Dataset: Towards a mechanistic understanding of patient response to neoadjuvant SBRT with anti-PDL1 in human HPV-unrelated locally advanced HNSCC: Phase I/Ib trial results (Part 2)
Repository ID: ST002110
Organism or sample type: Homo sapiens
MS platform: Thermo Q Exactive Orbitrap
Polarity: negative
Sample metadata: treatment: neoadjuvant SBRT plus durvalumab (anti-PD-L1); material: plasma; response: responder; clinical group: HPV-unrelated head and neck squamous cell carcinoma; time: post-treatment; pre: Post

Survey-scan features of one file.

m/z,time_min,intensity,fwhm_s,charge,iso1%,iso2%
237.113,1.83,4.1e4,2,-,-,-
317.160,1.83,4.1e4,1,-,-,-
183.138,1.83,1.5e5,1,-,-,-
136.890,1.83,1.2e5,9,-,-,-
195.810,1.83,1.2e5,2,-,-,-
716.451,1.83,9.0e4,3,1,39,-
244.908,1.83,8.8e4,1,-,-,-
135.044,1.83,6.4e4,4,-,-,-
199.804,1.83,6.3e4,8,-,-,-
471.241,1.83,5.3e4,2,-,-,-
173.096,1.83,3.8e4,1,-,-,-
297.065,1.83,3.0e4,4,-,-,-
854.502,1.83,2.8e4,1,-,-,-
303.145,1.83,2.7e4,3,-,-,-
158.911,1.83,2.4e4,8,-,-,-
295.155,1.83,1.8e4,5,-,-,-
151.050,1.83,1.8e4,7,-,-,-
199.170,1.83,1.2e4,6,-,-,-
115.075,1.84,2.2e5,8,1,8,-
564.330,1.84,1.7e5,5,1,33,-
343.213,1.84,1.3e5,3,1,20,-
146.024,1.84,9.7e4,5,-,-,-
149.060,1.84,6.8e4,5,-,-,-
195.102,1.84,6.5e4,2,-,-,-
263.129,1.84,6.0e4,3,-,-,-
301.095,1.84,5.6e4,5,-,-,-
590.346,1.84,5.0e4,5,-,-,-
578.346,1.84,4.9e4,6,-,-,-
481.280,1.84,4.3e4,2,-,-,-
132.867,1.84,4.1e4,7,-,-,-
169.833,1.84,3.1e4,6,-,-,-
167.836,1.84,2.9e4,6,-,-,-
140.985,1.84,2.8e4,10,-,-,-
265.093,1.84,2.5e4,4,-,-,-
112.039,1.84,1.7e4,7,-,-,-
99.044,1.84,1.7e4,4,-,-,-
215.128,1.84,2.2e5,2,-,-,-
395.190,1.84,9.4e4,2,-,-,-
425.158,1.84,8.4e4,2,-,-,-
378.241,1.84,2.2e4,8,-,-,-
526.315,1.84,1.6e4,4,-,-,-
346.050,1.84,1.5e4,7,-,-,-
171.831,1.84,1.5e4,6,-,-,-
256.236,1.84,1.5e4,7,-,-,-
136.015,1.84,1.5e4,3,-,-,-
319.176,1.85,4.1e4,2,-,-,-
289.166,1.86,2.4e5,2,-,-,-
143.085,1.86,2.1e5,2,-,-,-
290.197,1.86,2.0e5,2,-,-,-
251.129,1.86,1.9e5,2,-,-,-
157.101,1.86,1.8e5,2,-,-,-
187.097,1.86,1.3e5,3,-,-,-
283.104,1.86,1.2e5,7,-,-,-
237.098,1.86,1.1e5,7,-,-,-
304.213,1.86,7.6e4,2,-,-,-
272.187,1.86,5.7e4,3,-,-,-
397.223,1.86,5.3e4,2,-,-,-
213.149,1.86,5.0e4,3,-,-,-
281.139,1.86,4.6e4,2,-,-,-
123.901,1.86,4.4e4,8,-,-,-
301.166,1.86,2.9e4,3,-,-,-
299.186,1.86,2.5e4,8,-,-,-
532.298,1.86,2.0e4,3,-,-,-
154.061,1.86,1.9e4,7,-,-,-
253.093,1.86,1.8e4,5,-,-,-
127.111,1.86,1.8e4,3,-,-,-
94.028,1.86,1.6e4,7,-,-,-
570.368,1.86,1.6e4,7,-,-,-
556.352,1.86,1.5e4,2,-,-,-
185.154,1.86,1.5e4,7,-,-,-
111.055,1.86,1.5e4,7,-,-,-
178.942,1.86,1.5e4,4,-,-,-
101.034,1.86,1.4e4,7,-,-,-
134.024,1.86,1.3e4,2,-,-,-
305.032,1.86,1.3e4,4,-,-,-
288.182,1.86,1.2e4,4,-,-,-
241.144,1.87,2.1e5,5,1,18,-
373.187,1.87,5.8e4,2,-,-,-
253.144,1.87,4.4e4,4,-,-,-
211.133,1.87,3.8e4,3,-,-,-
361.205,1.87,3.0e4,2,-,-,-
155.070,1.87,2.4e4,8,-,-,-
209.081,1.87,1.9e4,3,-,-,-
94.979,1.87,1.7e4,6,-,-,-
92.926,1.87,1.5e4,6,-,-,-
110.043,1.87,1.5e4,7,-,-,-
517.229,1.87,1.6e5,2,-,-,-
165.040,1.87,1.1e5,2,-,-,-
583.256,1.87,9.6e4,2,-,-,-
259.155,1.87,8.4e4,3,-,-,-
128.958,1.87,7.8e3,4,-,-,-
197.118,1.88,1.1e5,2,-,-,-
203.143,1.88,5.2e4,2,-,-,-
182.988,1.88,4.2e4,3,-,-,-
345.050,1.89,1.1e5,9,-,-,-
278.153,1.89,7.1e4,1,-,-,-
223.118,1.89,5.7e4,6,-,-,-
161.099,1.89,5.5e4,7,-,-,-
208.109,1.89,5.2e4,8,-,-,-
297.119,1.89,3.3e4,9,-,-,-
169.122,1.89,2.5e4,2,-,-,-
209.102,1.89,2.4e4,7,-,-,-
558.333,1.89,2.3e4,6,-,-,-
225.149,1.89,2.2e4,2,-,-,-
343.177,1.89,2.2e4,3,-,-,-
209.118,1.89,2.2e4,7,-,-,-
223.028,1.89,2.1e4,2,-,-,-
482.254,1.89,1.7e4,7,-,-,-
407.281,1.89,1.5e4,3,-,-,-
155.045,1.89,1.4e4,6,-,-,-
251.113,1.89,1.4e4,3,-,-,-
114.935,1.89,1.3e4,7,-,-,-
118.931,1.89,8.7e3,8,-,-,-
254.176,1.90,5.0e4,3,-,-,-
345.192,1.90,4.5e4,3,-,-,-
227.165,1.90,2.9e4,3,-,-,-
240.160,1.90,1.5e5,4,1,14,-
197.807,1.90,1.2e5,6,-,-,-
273.135,1.90,1.2e5,2,-,-,-
138.018,1.90,1.2e5,3,-,-,-
407.208,1.90,6.5e4,1,-,-,-
325.166,1.90,4.2e4,2,-,-,-
265.108,1.90,2.9e4,2,-,-,-
387.203,1.90,2.6e4,2,-,-,-
327.218,1.90,1.4e4,7,-,-,-
281.176,1.90,1.3e4,7,-,-,-
245.176,1.90,1.3e4,5,-,-,-
92.032,1.90,9.3e3,5,-,-,-
453.190,1.91,1.7e5,2,-,-,-
566.346,1.91,1.3e5,3,1,32,-
222.125,1.91,9.8e4,5,-,-,-
201.149,1.91,7.4e4,3,-,-,-
485.200,1.91,6.6e4,2,-,-,-
138.066,1.91,6.0e4,15,-,-,-
455.186,1.91,5.5e4,2,-,-,-
263.129,1.91,4.3e4,3,-,-,-
315.181,1.91,3.3e4,2,-,-,-
201.801,1.91,1.3e4,3,-,-,-
580.362,1.92,5.2e4,3,-,-,-
857.675,1.92,2.0e4,7,-,-,-
267.109,1.92,1.1e4,7,-,-,-
153.091,1.92,7.9e3,3,-,-,-
102.018,1.92,7.4e3,6,-,-,-
187.133,1.93,2.3e5,2,1,11,-
802.561,1.93,1.8e5,14,1,53,-
249.149,1.93,1.2e5,2,-,-,-
747.566,1.93,1.1e5,7,1,39,12
582.378,1.93,8.8e4,8,1,34,-
281.088,1.93,7.2e4,2,-,-,-
826.561,1.93,7.1e4,14,1,48,-
235.082,1.93,6.9e4,2,-,-,-
816.576,1.93,6.6e4,8,1,57,-
219.105,1.93,6.5e4,2,-,-,-
830.592,1.93,5.8e4,14,1,45,-
283.264,1.93,5.3e4,11,1,19,-
556.325,1.93,5.0e4,1,-,-,-
352.205,1.93,4.2e4,11,-,-,-
761.582,1.93,4.2e4,8,1,39,-
788.545,1.93,3.9e4,11,1,48,-
429.180,1.93,3.8e4,8,-,-,-
295.086,1.93,3.4e4,8,-,-,-
135.944,1.93,3.3e4,7,-,-,-
357.123,1.93,3.0e4,10,-,-,-
840.576,1.93,2.8e4,10,1,44,-
844.607,1.93,2.4e4,5,1,38,-
454.273,1.93,2.4e4,15,-,-,-
241.181,1.93,2.3e4,2,-,-,-
266.070,1.93,2.2e4,2,-,-,-
125.096,1.93,2.2e4,2,-,-,-
309.154,1.93,2.1e4,2,-,-,-
221.103,1.93,2.0e4,7,-,-,-
792.532,1.93,1.9e4,5,-,-,-
389.274,1.93,1.9e4,9,-,-,-
166.061,1.93,1.7e4,9,-,-,-
366.166,1.93,1.6e4,10,-,-,-
745.550,1.93,1.6e4,6,-,-,-
168.029,1.93,1.6e4,3,-,-,-
267.160,1.93,1.5e4,4,-,-,-
407.265,1.93,1.5e4,9,-,-,-
135.970,1.93,1.5e4,6,-,-,-
377.301,1.93,1.5e4,12,-,-,-
810.529,1.93,1.5e4,11,-,-,-
733.550,1.93,1.4e4,11,-,-,-
482.756,1.93,1.2e4,5,-,-,-
852.576,1.93,1.2e4,12,-,-,-
193.072,1.93,1.1e4,8,-,-,-
829.643,1.93,1.1e4,4,-,-,-
773.582,1.93,1.1e4,4,-,-,-
281.248,1.93,1.1e4,7,-,-,-
775.598,1.93,1.0e4,5,-,-,-
216.853,1.93,9.2e3,4,-,-,-
84.021,1.93,8.4e3,3,-,-,-
856.607,1.93,7.8e3,8,-,-,-
201.113,1.94,2.1e5,2,-,-,-
619.289,1.94,1.2e5,2,1,38,-
150.001,1.94,9.9e4,2,-,-,-
595.289,1.94,5.7e4,2,-,-,-
83.049,1.94,2.5e4,4,-,-,-
79.955,1.94,1.7e4,2,-,-,-
405.267,1.94,1.5e4,7,-,-,-
401.218,1.94,2.1e5,2,-,-,-
255.160,1.94,6.8e4,3,1,13,-
213.113,1.94,6.4e4,2,-,-,-
256.192,1.94,6.3e4,2,-,-,-
115.002,1.94,3.7e4,7,-,-,-
325.202,1.94,1.4e4,2,-,-,-
800.545,1.94,1.3e4,10,-,-,-
858.678,1.94,1.1e4,11,-,-,-
249.113,1.96,6.5e4,2,-,-,-
279.164,1.96,4.1e4,4,-,-,-
272.187,1.96,1.8e4,2,-,-,-
196.134,1.96,9.4e3,2,-,-,-
309.173,1.97,8.9e4,2,-,-,-
141.091,1.97,3.6e4,3,-,-,-
152.034,1.97,2.9e4,3,-,-,-
223.133,1.97,1.8e4,2,-,-,-
166.993,1.97,9.3e3,2,-,-,-
530.302,1.98,1.5e5,4,1,27,33
129.091,1.98,1.1e5,6,-,-,-
480.309,1.98,1.0e5,5,1,25,-
215.165,1.98,7.6e4,2,-,-,-
305.216,1.98,7.3e4,2,-,-,-
353.200,1.98,6.8e4,2,-,-,-
433.236,1.98,3.3e4,2,-,-,-
608.318,1.98,2.6e4,3,1,36,-
457.236,1.98,1.8e4,2,-,-,-
183.010,1.98,1.2e4,3,-,-,-
622.333,1.98,9.3e3,2,-,-,-
271.228,1.98,6.3e3,3,-,-,-
197.082,1.98,6.3e3,2,-,-,-
726.456,1.98,5.6e3,2,-,-,-
351.203,1.98,2.4e5,8,-,-,-
199.133,1.98,1.9e5,2,1,11,-
112.987,1.98,1.4e5,5,-,-,-
365.164,1.98,7.6e4,12,-,-,-
283.191,1.98,4.4e4,6,1,16,-
557.321,1.98,4.3e4,5,-,-,-
397.226,1.98,3.6e4,2,-,-,-
411.170,1.98,2.9e4,12,1,25,-
612.261,1.98,2.5e4,3,1,33,-
269.176,1.98,2.4e4,8,-,-,-
323.190,1.98,2.3e4,2,-,-,-
285.207,1.98,2.2e4,2,-,-,-
103.002,1.98,2.1e4,5,-,-,-
468.289,1.98,1.5e4,8,-,-,-
377.290,1.98,1.3e4,7,-,-,-
391.317,1.98,1.3e4,7,-,-,-
366.221,1.98,1.2e4,8,-,-,-
425.185,1.98,1.1e4,7,-,-,-
391.288,1.98,1.1e4,10,-,-,-
371.138,1.98,1.0e4,8,-,-,-
383.174,1.98,9.7e3,5,-,-,-
403.288,1.98,8.0e3,3,-,-,-
152.082,1.98,7.8e3,4,-,-,-
430.181,1.98,7.8e3,2,-,-,-
455.267,1.98,6.1e3,5,-,-,-
270.208,1.99,9.6e4,2,-,-,-
257.176,1.99,5.9e4,4,-,-,-
213.149,1.99,5.2e4,3,-,-,-
307.195,1.99,1.6e4,2,-,-,-
367.215,1.99,1.3e4,2,-,-,-
520.393,1.99,9.4e3,6,-,-,-
580.362,2.01,1.6e5,3,1,31,-
811.533,2.01,5.1e3,3,-,-,-
293.176,2.02,2.4e5,2,1,20,-
556.318,2.02,2.5e4,4,-,-,-
128.010,2.02,1.3e4,3,-,-,-
583.337,2.02,1.3e4,3,-,-,-
506.324,2.02,7.5e3,2,-,-,-
229.180,2.03,1.8e4,2,-,-,-
143.107,2.05,1.0e5,4,-,-,-
203.107,2.06,1.0e5,2,-,-,-
159.117,2.06,5.9e4,2,-,-,-
157.101,2.06,5.2e4,2,-,-,-
271.191,2.06,2.9e4,2,-,-,-
533.405,2.06,1.7e4,4,-,-,-
128.011,2.08,6.1e4,2,-,-,-
282.207,2.09,3.4e4,4,-,-,-
227.165,2.09,9.0e4,2,-,-,-
473.218,2.10,4.2e4,4,-,-,-
99.006,2.11,2.3e4,4,-,-,-
114.008,2.12,8.1e4,3,-,-,-
443.242,2.12,3.1e4,2,-,-,-
341.174,2.12,2.9e4,2,-,-,-
131.024,2.12,1.7e4,4,-,-,-
166.061,2.12,1.6e4,4,-,-,-
459.202,2.14,6.9e4,2,-,-,-
172.070,2.14,2.2e4,4,-,-,-
182.035,2.14,2.0e4,3,-,-,-
164.029,2.16,2.2e4,5,-,-,-
205.036,2.17,2.9e4,5,-,-,-
142.004,2.17,2.3e4,2,-,-,-
209.046,2.17,2.1e4,3,-,-,-
236.057,2.18,2.5e4,5,-,-,-
173.022,2.18,2.3e4,3,-,-,-
136.033,2.18,2.3e4,5,-,-,-
186.005,2.18,2.0e4,2,-,-,-
131.024,2.19,3.9e4,3,-,-,-
75.007,2.20,8.1e4,16,-,-,-
92.013,2.20,4.3e4,21,-,-,-
172.014,2.20,3.8e4,19,-,-,-
94.028,2.20,2.7e4,8,-,-,-
136.038,2.20,2.7e4,3,-,-,-
153.041,2.20,2.6e4,4,-,-,-
193.035,2.20,2.4e4,4,-,-,-
171.138,2.21,2.3e5,1,-,-,-
204.052,2.21,1.4e5,17,-,-,-
115.014,2.21,1.3e5,19,-,-,-
216.052,2.21,1.0e5,20,-,-,-
156.043,2.21,7.4e4,21,-,-,-
179.056,2.21,7.3e4,21,-,-,-
173.009,2.21,7.1e4,15,-,-,-
146.018,2.21,6.9e4,20,-,-,-
243.063,2.21,6.4e4,18,-,-,-
146.009,2.21,6.4e4,16,-,-,-
176.045,2.21,6.0e4,19,-,-,-
226.048,2.21,5.7e4,12,-,-,-
184.050,2.21,5.5e4,19,-,-,-
109.014,2.21,5.4e4,22,-,-,-
231.063,2.21,5.4e4,18,-,-,-
100.003,2.21,5.3e4,15,-,-,-
254.079,2.21,5.2e4,18,-,-,-
139.014,2.21,5.1e4,13,-,-,-
141.029,2.21,5.0e4,5,-,-,-
176.033,2.21,4.6e4,8,-,-,-
251.105,2.21,4.3e4,10,-,-,-
114.029,2.21,4.2e4,4,-,-,-
114.018,2.21,4.0e4,8,-,-,-
268.059,2.21,4.0e4,8,-,-,-
181.035,2.21,3.9e4,10,-,-,-
189.060,2.21,3.7e4,11,-,-,-
151.014,2.21,3.4e4,8,-,-,-
83.000,2.21,3.3e4,7,-,-,-
81.008,2.21,3.2e4,5,-,-,-
148.025,2.22,2.2e5,20,-,-,-
111.019,2.22,2.1e5,20,-,-,-
161.009,2.22,1.9e5,21,-,-,-
177.041,2.22,1.8e5,20,-,-,-
98.035,2.22,1.7e5,20,-,-,-
96.008,2.22,1.7e5,18,-,-,-
160.038,2.22,1.4e5,21,-,-,-
211.037,2.22,1.3e5,18,-,-,-
96.019,2.22,1.3e5,14,-,-,-
67.029,2.22,1.2e5,19,-,-,-
123.006,2.22,1.2e5,18,-,-,-
129.019,2.22,1.1e5,16,-,-,-
139.025,2.22,9.7e4,13,-,-,-
126.030,2.22,9.3e4,19,-,-,-
125.034,2.22,9.1e4,22,-,-,-
105.019,2.22,8.8e4,20,-,-,-
84.008,2.22,7.7e4,20,-,-,-
137.022,2.22,7.1e4,18,-,-,-
148.001,2.22,6.4e4,20,-,-,-
180.040,2.22,6.2e4,16,-,-,-
112.998,2.22,6.0e4,19,-,-,-
179.035,2.22,5.9e4,19,-,-,-
189.028,2.22,5.1e4,15,-,-,-
179.020,2.22,4.9e4,20,-,-,-
162.017,2.22,4.7e4,11,-,-,-
109.027,2.22,4.6e4,15,-,-,-
185.010,2.22,4.6e4,19,-,-,-
96.031,2.22,4.3e4,17,-,-,-
132.043,2.22,4.0e4,18,-,-,-
86.023,2.22,3.7e4,6,-,-,-
146.022,2.22,2.2e5,20,-,-,-
149.009,2.22,1.9e5,21,-,-,-
79.029,2.22,1.8e5,19,-,-,-
114.008,2.22,1.8e5,7,-,-,-
132.006,2.22,1.7e5,20,-,-,-
105.032,2.22,1.7e5,17,-,-,-
79.016,2.22,1.6e5,18,-,-,-
135.019,2.22,1.5e5,22,-,-,-
162.030,2.22,1.5e5,22,-,-,-
119.047,2.22,1.4e5,15,-,-,-
137.046,2.22,1.4e5,20,-,-,-
104.011,2.22,1.4e5,18,-,-,-
106.016,2.22,1.2e5,17,-,-,-
109.998,2.22,1.1e5,19,-,-,-
229.047,2.22,1.1e5,20,-,-,-
100.014,2.22,1.0e5,18,-,-,-
140.009,2.22,9.9e4,13,-,-,-
99.990,2.22,9.7e4,15,-,-,-
105.008,2.22,9.3e4,18,-,-,-
148.038,2.22,9.2e4,18,-,-,-
185.033,2.22,8.9e4,20,-,-,-
167.020,2.22,8.9e4,16,-,-,-
187.049,2.22,8.4e4,21,-,-,-
165.004,2.22,7.5e4,17,-,-,-
164.033,2.22,6.5e4,17,-,-,-
124.998,2.22,5.7e4,16,-,-,-
134.022,2.22,5.5e4,11,-,-,-
127.014,2.22,5.5e4,9,-,-,-
192.052,2.22,5.3e4,17,-,-,-
137.009,2.22,4.9e4,17,-,-,-
72.992,2.22,4.7e4,18,-,-,-
127.016,2.22,4.2e4,19,-,-,-
143.018,2.22,4.1e4,18,-,-,-
166.025,2.22,3.9e4,21,-,-,-
150.041,2.22,3.6e4,18,-,-,-
154.025,2.22,3.5e4,5,-,-,-
